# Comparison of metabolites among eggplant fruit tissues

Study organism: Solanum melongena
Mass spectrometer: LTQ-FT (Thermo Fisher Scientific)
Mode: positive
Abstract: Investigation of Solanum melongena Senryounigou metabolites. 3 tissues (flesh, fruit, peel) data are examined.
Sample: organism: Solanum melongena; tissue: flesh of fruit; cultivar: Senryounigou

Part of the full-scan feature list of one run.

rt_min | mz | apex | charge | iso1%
46.32 | 1125.555 | 6.3e2 | - | -
46.32 | 1102.537 | 5.9e2 | - | -
46.32 | 1123.857 | 5.8e2 | - | -
46.32 | 540.593 | 4.6e2 | - | -
46.37 | 571.473 | 2.2e3 | - | -
46.37 | 760.512 | 1.5e3 | - | -
46.37 | 743.542 | 5.4e2 | - | -
46.41 | 236.184 | 2.5e3 | - | -
46.41 | 1119.696 | 2.5e3 | - | -
46.41 | 699.496 | 1.7e3 | - | -
46.46 | 376.019 | 1.8e3 | - | -
46.46 | 1139.485 | 8.5e2 | - | -
46.46 | 736.531 | 7.1e2 | - | -
46.46 | 1134.711 | 5.8e2 | - | -
46.51 | 726.498 | 6.8e2 | - | -
46.51 | 1139.526 | 5.5e2 | - | -
46.51 | 377.028 | 5.5e2 | - | -
46.51 | 377.033 | 5.1e2 | - | -
46.56 | 586.456 | 7.0e2 | - | -
46.56 | 1125.773 | 5.1e2 | - | -
46.60 | 381.035 | 1.3e3 | - | -
46.65 | 707.487 | 9.2e2 | - | -
46.65 | 308.001 | 8.9e2 | - | -
46.70 | 747.506 | 1.8e3 | - | -
46.70 | 376.032 | 1.5e3 | - | -
46.70 | 764.554 | 6.3e2 | - | -
46.70 | 810.349 | 5.0e2 | - | -
46.70 | 378.006 | 4.5e2 | - | -
46.75 | 235.177 | 2.1e3 | - | -
46.75 | 1118.648 | 1.0e3 | - | -
46.75 | 610.260 | 8.4e2 | - | -
46.75 | 380.013 | 5.7e2 | - | -
46.75 | 235.168 | 5.7e2 | - | -
46.75 | 1119.601 | 4.3e2 | - | -
46.80 | 1101.824 | 7.2e2 | - | -
46.80 | 376.053 | 4.9e2 | - | -
46.84 | 1121.731 | 7.2e2 | - | -
46.89 | 378.016 | 1.5e3 | - | -
46.89 | 1118.853 | 9.7e2 | - | -
46.89 | 562.322 | 8.1e2 | - | -
